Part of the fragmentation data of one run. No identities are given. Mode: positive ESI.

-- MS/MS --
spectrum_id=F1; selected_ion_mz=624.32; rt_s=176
#m/e  norm. int.
175.177  2
185.033  2
211.108  2
213.082  4
215.253  2
221.099  3
223.205  3
229.168  3
239.236  10
241.225  13
243.204  4
253.214  3
255.214  5
257.314  11
259.247  9
267.183  3
273.207  3
327.275  24
329.283  3
331.288  27
333.299  77
335.335  11
467.368  15
497.507  4
515.425  7
523.547  2
589.402  100
607.480  91

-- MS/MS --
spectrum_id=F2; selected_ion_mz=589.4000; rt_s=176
#m/e  norm. int.
161.085  11
164.993  3
171.162  6
174.946  3
183.050  5
185.178  2
187.114  4
189.206  2
197.101  5
213.048  4
215.157  2
217.167  3
229.228  3
237.064  3
239.167  8
241.076  18
257.123  4
263.173  2
331.283  19
333.279  100
372.996  3
413.414  2
421.309  3
515.481  7
535.225  3
561.196  3
571.472  5

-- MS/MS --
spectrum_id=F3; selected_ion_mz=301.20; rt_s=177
#m/e  norm. int.
152.952  4
170.916  84
171.983  8
189.030  100
190.084  11

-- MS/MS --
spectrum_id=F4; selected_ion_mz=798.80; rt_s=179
#m/e  norm. int.
295.230  16
303.197  13
311.347  25
395.379  15
429.480  17
463.477  13
469.295  26
495.482  12
497.677  17
523.583  19
525.440  23
538.593  12
575.534  15
621.403  62
622.434  27
623.531  26
633.416  16
639.555  29
649.473  14
695.721  14
696.652  15
711.300  13
763.861  20
766.628  18
767.417  14
779.502  100
780.547  46
781.578  60

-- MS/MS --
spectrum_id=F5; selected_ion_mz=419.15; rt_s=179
#m/e  norm. int.
126.938  31
149.033  100
167.067  4
274.793  92
293.151  33
401.335  5

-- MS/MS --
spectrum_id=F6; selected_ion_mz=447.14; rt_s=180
#m/e  norm. int.
141.003  11
148.971  100
167.005  24
274.888  4
288.207  2
288.971  5
302.925  6
306.981  24
321.136  3
429.810  3

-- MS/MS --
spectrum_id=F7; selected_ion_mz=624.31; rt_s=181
#m/e  norm. int.
177.078  3
185.041  3
197.124  3
199.171  3
213.251  4
215.142  4
221.052  6
227.258  4
229.164  3
237.263  3
239.192  12
241.280  15
243.206  3
255.310  5
257.231  14
259.285  7
273.103  4
327.186  46
331.198  24
333.224  97
335.292  11
379.357  3
467.303  38
497.459  5
515.509  8
588.880  4
589.484  93
607.353  100

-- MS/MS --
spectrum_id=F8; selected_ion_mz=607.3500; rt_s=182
#m/e  norm. int.
173.115  15
213.265  22
215.059  11
237.076  11
239.229  12
241.227  13
253.220  22
255.186  16
257.294  10
259.307  26
267.278  10
275.298  11
303.330  12
331.213  30
333.206  42
343.088  11
351.314  11
353.126  11
391.411  11
413.272  19
467.351  21
473.330  10
497.379  14
515.621  57
533.392  12
561.376  11
565.511  14
589.490  100

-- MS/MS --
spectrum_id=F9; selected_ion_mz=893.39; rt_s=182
#m/e  norm. int.
555.274  33
583.239  11
614.266  87
615.237  100
616.366  3
833.515  3

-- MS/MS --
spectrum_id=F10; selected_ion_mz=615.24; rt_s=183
#m/e  norm. int.
481.232  45
541.194  5
555.189  100
556.284  2
582.330  24
583.253  20
587.290  2

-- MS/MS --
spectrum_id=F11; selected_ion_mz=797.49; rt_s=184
#m/e  norm. int.
301.254  25
309.316  28
359.651  20
421.156  36
457.462  20
485.456  23
505.373  26
519.570  21
523.396  100
524.531  20
541.576  25
551.378  33
560.448  33
579.903  24
593.614  23
597.117  27
603.370  22
621.406  42
622.502  94
625.370  35
626.486  33
635.854  21
648.495  64
727.288  40
739.364  32
750.760  20
779.191  96
780.677  26

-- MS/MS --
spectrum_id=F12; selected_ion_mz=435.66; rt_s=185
#m/e  norm. int.
149.019  8
157.164  10
166.912  7
229.146  8
281.305  6
289.965  8
316.297  11
320.309  11
322.362  11
333.249  6
346.297  7
350.364  14
351.304  19
352.181  42
364.240  8
366.426  10
370.980  7
376.381  8
390.747  8
399.254  7
402.348  18
403.278  18
404.303  23
408.312  8
416.301  31
417.204  100
418.103  25
419.197  17

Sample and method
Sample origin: Pelagomonas sp.
MS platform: LTQ XL
Preparation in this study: Total lipid extracts of phytoplankton cultures analysed by LC-MS on an LTQ XL in positive ion mode.
This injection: extract: total lipid extract; strain: CCMP1756; method: LTQ XL, positive mode; medium: iron-free medium
Study: Eukaryotic marine phytoplankton cultures total lipid extracts positive mode
MassIVE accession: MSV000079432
